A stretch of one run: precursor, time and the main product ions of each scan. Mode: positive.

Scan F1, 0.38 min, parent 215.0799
strong (>30%): 127.0962 169.1378 197.1527
medium (5-30%): 127.9343 144.1400 155.0440 159.0882 165.1534 179.1448 195.0814

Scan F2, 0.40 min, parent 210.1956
strong (>30%): 181.9974 192.1645 193.0304
medium (5-30%): 124.1422 125.0150 139.1377 149.9954 166.0833 167.1496 168.0143

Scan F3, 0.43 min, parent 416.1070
strong (>30%): 330.8244 371.2181
medium (5-30%): 269.1955 299.0881 331.9768 334.9702 353.2682 397.4607 398.3506 399.4083

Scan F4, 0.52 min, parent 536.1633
strong (>30%): 149.0444 281.0504 299.0610 415.0353
medium (5-30%): 167.0549 221.0834 223.0636 341.0179 344.9758 359.0277

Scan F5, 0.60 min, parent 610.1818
strong (>30%): 355.0689
medium (5-30%): 149.0445 221.0835 239.0943 281.0505 285.0089 299.0611 400.9838 415.0350 418.9961

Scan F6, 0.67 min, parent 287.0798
strong (>30%): 176.9915
medium (5-30%): 187.0092 241.8737 269.1740 270.1086
weak (<5%): 172.8737 189.0975 226.9591 243.1366 245.0973

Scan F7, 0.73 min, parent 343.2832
strong (>30%): 118.9665 231.1182 243.0512 324.9034
medium (5-30%): 101.0083 240.2365 280.3151 298.1916 299.0232 325.9494

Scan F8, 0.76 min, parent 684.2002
strong (>30%): 221.0840 341.0171 355.0692 359.0276 429.0879
medium (5-30%): 149.0446 225.0421 239.0945 285.0088 299.0617

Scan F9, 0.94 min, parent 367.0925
strong (>30%): 309.0035 340.1118 349.2150
medium (5-30%): 116.9344 175.1666 321.9494 322.9054
weak (<5%): 233.2110 251.2246 331.1303

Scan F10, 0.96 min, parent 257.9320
strong (>30%): 240.1460 241.0588
medium (5-30%): 197.0963 197.9875 212.1267 213.0364 216.8669 222.9964 228.2598 239.2885

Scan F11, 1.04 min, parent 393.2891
strong (>30%): 149.0256 150.0485 150.9682 280.2105 281.1449 348.8818 375.1612
medium (5-30%): 168.1132 330.6895 376.1869

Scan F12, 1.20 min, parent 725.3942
strong (>30%): 351.3176 706.8817 708.4421
medium (5-30%): 333.2789 339.9849 550.8280 665.7203 680.6036 699.0603 707.6914

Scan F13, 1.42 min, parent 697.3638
strong (>30%): 323.2295 599.4075 652.7152 679.3713 680.4171 681.2800
medium (5-30%): 608.6388 634.4506 635.1007 651.3975

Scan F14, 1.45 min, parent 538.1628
strong (>30%): 505.1075 521.1412
medium (5-30%): 281.0166 283.0329 520.1135
weak (<5%): 282.0244 452.7644 474.7353 492.8297 504.1144

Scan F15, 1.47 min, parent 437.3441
strong (>30%): 98.9840
medium (5-30%): 128.9528 194.8015 210.9502 235.0101
weak (<5%): 260.1552 296.8687

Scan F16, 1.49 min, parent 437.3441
strong (>30%): 322.9995 324.9279 392.2573
medium (5-30%): 210.9899 326.9750 352.8464 391.3640 419.1476 420.0784
weak (<5%): 409.4590

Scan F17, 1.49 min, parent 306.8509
strong (>30%): 306.8512
medium (5-30%): 108.1390 128.9529 144.9268 164.9220 224.8806 226.8853 248.8582

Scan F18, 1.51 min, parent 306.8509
strong (>30%): 271.0566 289.0777
medium (5-30%): 83.0611 199.1708 204.8043 219.0175 233.0895 262.2380 262.8408 278.2437

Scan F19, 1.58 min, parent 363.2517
strong (>30%): 247.0522
medium (5-30%): 99.0811 149.0362 265.1664 344.9671
weak (<5%): 245.9850 318.1901 318.9747 327.1703 346.0296

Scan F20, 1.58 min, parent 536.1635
strong (>30%): 149.0444 281.0503 299.0609 415.0353
medium (5-30%): 167.0548 221.0833 223.0631 341.0169 344.9757 359.0274

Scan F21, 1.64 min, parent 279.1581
strong (>30%): 204.9967
medium (5-30%): 148.9621 167.0522 261.1998
weak (<5%): 177.0944 203.2095 219.1036 223.2083 236.9639 243.1472

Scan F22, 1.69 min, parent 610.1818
strong (>30%): 355.0690
medium (5-30%): 149.0445 221.0837 239.0937 281.0502 285.0084 299.0612 400.9826 415.0346 418.9966

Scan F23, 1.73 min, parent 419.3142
strong (>30%): 127.0271 275.0603 293.0417
medium (5-30%): 148.9350 400.9487 402.0851
weak (<5%): 321.1318 356.3358 358.7876 375.2958

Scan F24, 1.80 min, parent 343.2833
strong (>30%): 231.1490 240.1440 243.0630 298.0222 324.9734
medium (5-30%): 100.9573 119.0358 280.2806 298.8214 299.7524

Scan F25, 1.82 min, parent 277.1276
strong (>30%): 203.0828 231.0589 259.0952
medium (5-30%): 163.0179 217.1570 232.0382 235.1330 241.0910 248.9822 260.1461

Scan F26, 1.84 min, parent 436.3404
strong (>30%): 98.9840
medium (5-30%): 128.9529 210.9496 212.9462
weak (<5%): 158.0966 290.7805 315.0277

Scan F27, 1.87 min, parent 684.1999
strong (>30%): 149.0445 221.0835 225.0419 341.0168 355.0688 359.0270 429.0866
medium (5-30%): 239.0947 285.0076 400.9823

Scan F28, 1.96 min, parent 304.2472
strong (>30%): 164.9204
medium (5-30%): 128.9531 199.1277 218.8636 238.2312 278.8254 291.9778

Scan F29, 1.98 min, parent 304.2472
strong (>30%): 216.9952 222.9928 258.7885 260.7946 285.9991 287.0938
medium (5-30%): 234.0643 241.0193 259.9027 289.0941

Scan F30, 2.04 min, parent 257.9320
strong (>30%): 239.7602 241.1176
medium (5-30%): 163.0247 194.0819 196.9949 209.8766 211.2220 213.1852 215.2596 216.9133

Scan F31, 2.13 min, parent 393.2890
strong (>30%): 148.9665 149.9691 280.2004 281.0976 375.1915 376.1099
medium (5-30%): 151.0103 262.1078 307.9504 348.8794

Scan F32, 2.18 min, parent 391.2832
strong (>30%): 148.9068 279.0749
medium (5-30%): 71.0266 113.0457 166.9227 260.9401
weak (<5%): 278.2525 328.8669 373.1815

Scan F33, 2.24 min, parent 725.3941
strong (>30%): 351.4046 626.5142 639.6369 640.7097 680.9718 706.8744 707.7988
medium (5-30%): 662.5801 685.7784 708.4183

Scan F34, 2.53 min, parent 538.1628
strong (>30%): 505.0897 521.0504
medium (5-30%): 281.1829 282.1155 282.9946
weak (<5%): 324.0403 480.7365 492.9648 506.2092 521.8300

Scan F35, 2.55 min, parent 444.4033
strong (>30%): 398.8510 399.4554 426.8033
medium (5-30%): 152.0846 364.0695 381.1390 382.4711 407.9723 425.7176 429.1931

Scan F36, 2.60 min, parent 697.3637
strong (>30%): 323.3662 340.0618 679.5068 680.4160
medium (5-30%): 503.4283 553.9634 599.7372 608.1612 681.4026 687.5716

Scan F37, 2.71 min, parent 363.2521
strong (>30%): 247.0471
medium (5-30%): 99.0700 149.0298 265.1859 318.1703 345.1750
weak (<5%): 300.1533 327.3152 328.1406 346.0589

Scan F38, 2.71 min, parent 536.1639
strong (>30%): 149.0444 281.0503 299.0609 344.9756
medium (5-30%): 167.0549 221.0840 223.0631 326.9642 359.0272 415.0353

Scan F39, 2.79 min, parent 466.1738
strong (>30%): 393.0851
medium (5-30%): 337.0226 449.1490
weak (<5%): 410.0678

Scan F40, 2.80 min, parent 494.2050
strong (>30%): 393.0855 449.1468
medium (5-30%): 184.0728 313.1011 337.0216 402.8269 404.1600 444.1225
weak (<5%): 152.8150 194.0697

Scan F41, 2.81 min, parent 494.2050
strong (>30%): 449.1873 476.2840
medium (5-30%): 338.3852 450.3647 462.3668 475.5746 477.3421 485.8743
weak (<5%): 226.1064 413.2721

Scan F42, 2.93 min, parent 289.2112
strong (>30%): 106.0861 107.0894 228.2035
medium (5-30%): 168.1378 226.1447 227.1280 227.2010 245.1363 271.1682 289.2128

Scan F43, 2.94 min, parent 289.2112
strong (>30%): 244.1084
medium (5-30%): 106.1119 227.2177 271.1524 272.1660
weak (<5%): 226.2070 228.2397 232.8314 253.2735 261.2299

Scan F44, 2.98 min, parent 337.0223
strong (>30%): 83.1154 162.9548 255.0668 304.7560 318.2191 319.1816 320.1800
medium (5-30%): 159.0125 175.0870 239.0863

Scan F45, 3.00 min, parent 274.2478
strong (>30%): 139.0575 142.0697
medium (5-30%): 121.0282 167.0335 193.1223 196.1115 197.0442 211.1331 221.1193 257.1376

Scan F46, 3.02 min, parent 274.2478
strong (>30%): 242.1593 256.1543 257.1461
medium (5-30%): 195.9560 214.0133 215.0390 224.1873 226.0776 232.0519 239.2336

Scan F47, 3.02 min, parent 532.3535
strong (>30%): 375.1711 431.2336
medium (5-30%): 487.2962 532.3524
weak (<5%): 132.0766 319.1087

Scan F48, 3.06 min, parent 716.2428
strong (>30%): 268.0189 698.5001 699.5502
medium (5-30%): 517.3021 575.4805 617.6229 653.4496 661.5972 683.1090 697.5928

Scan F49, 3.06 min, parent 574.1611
strong (>30%): 126.0216 393.0850
medium (5-30%): 337.0228 449.1477
weak (<5%): 108.0112 174.0380 306.0793

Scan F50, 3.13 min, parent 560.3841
strong (>30%): 543.3118
medium (5-30%): 291.0113 292.0708 542.3383
weak (<5%): 497.3689 504.0486 515.3307 525.2805 551.6423 552.3826

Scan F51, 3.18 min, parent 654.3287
strong (>30%): 529.2198 598.3394 609.3879 636.3585 637.3604 645.7256
medium (5-30%): 383.1526 617.4722 618.7941 622.3230

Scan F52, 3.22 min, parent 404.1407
strong (>30%): 268.1905 386.3215 387.2133
medium (5-30%): 250.2266 279.0257 358.2697 359.2710 368.3037 369.2495 376.4560

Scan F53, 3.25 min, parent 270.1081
strong (>30%): 136.0615 137.0649 270.1089
medium (5-30%): 138.0679
weak (<5%): 135.9581

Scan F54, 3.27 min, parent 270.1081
strong (>30%): 135.9691 137.0200
medium (5-30%): 138.0107 253.1003
weak (<5%): 252.1276

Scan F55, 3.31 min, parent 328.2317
strong (>30%): 133.0855 283.1746
medium (5-30%): 177.1117 181.0091 195.1223 196.0199 239.1485
weak (<5%): 98.9842 134.0889 221.1383

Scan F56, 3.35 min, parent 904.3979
strong (>30%): 816.5173 817.5886 822.2408
medium (5-30%): 642.4441 740.1036 788.6033 806.0692 844.1688 862.3052 886.3956

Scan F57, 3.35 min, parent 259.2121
strong (>30%): 94.9295 176.0399 177.0443
medium (5-30%): 104.1067 105.1101 134.0185 135.0213 136.9397 177.0310 228.0855

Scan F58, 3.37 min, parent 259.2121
strong (>30%): 94.9282 136.9669 177.0836
medium (5-30%): 105.1303 176.1480 214.0917 219.1990 227.1041 241.1711 244.9469

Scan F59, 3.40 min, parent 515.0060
strong (>30%): 104.9921 186.9948 268.9979
medium (5-30%): 120.9658 202.9685
weak (<5%): 273.0036 284.9724 337.7986 344.3924 411.8676

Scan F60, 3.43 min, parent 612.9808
strong (>30%): 355.0160 356.1053 357.0383 358.0411 515.1262 531.0299 551.1086 568.9315
medium (5-30%): 449.0116 554.3135

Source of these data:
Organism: Mus musculus
Mass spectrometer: LTQ Orbitrap Velos
Preparation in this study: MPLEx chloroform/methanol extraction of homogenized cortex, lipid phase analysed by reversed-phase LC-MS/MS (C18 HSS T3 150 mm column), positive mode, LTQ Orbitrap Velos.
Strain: C57BL/6J
Material: brain cortex
Extract: MPLEx chloroform/methanol, lipid phase
Treatment: wild-type West Nile virus
Method: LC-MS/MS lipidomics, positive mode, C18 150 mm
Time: 6 days
Data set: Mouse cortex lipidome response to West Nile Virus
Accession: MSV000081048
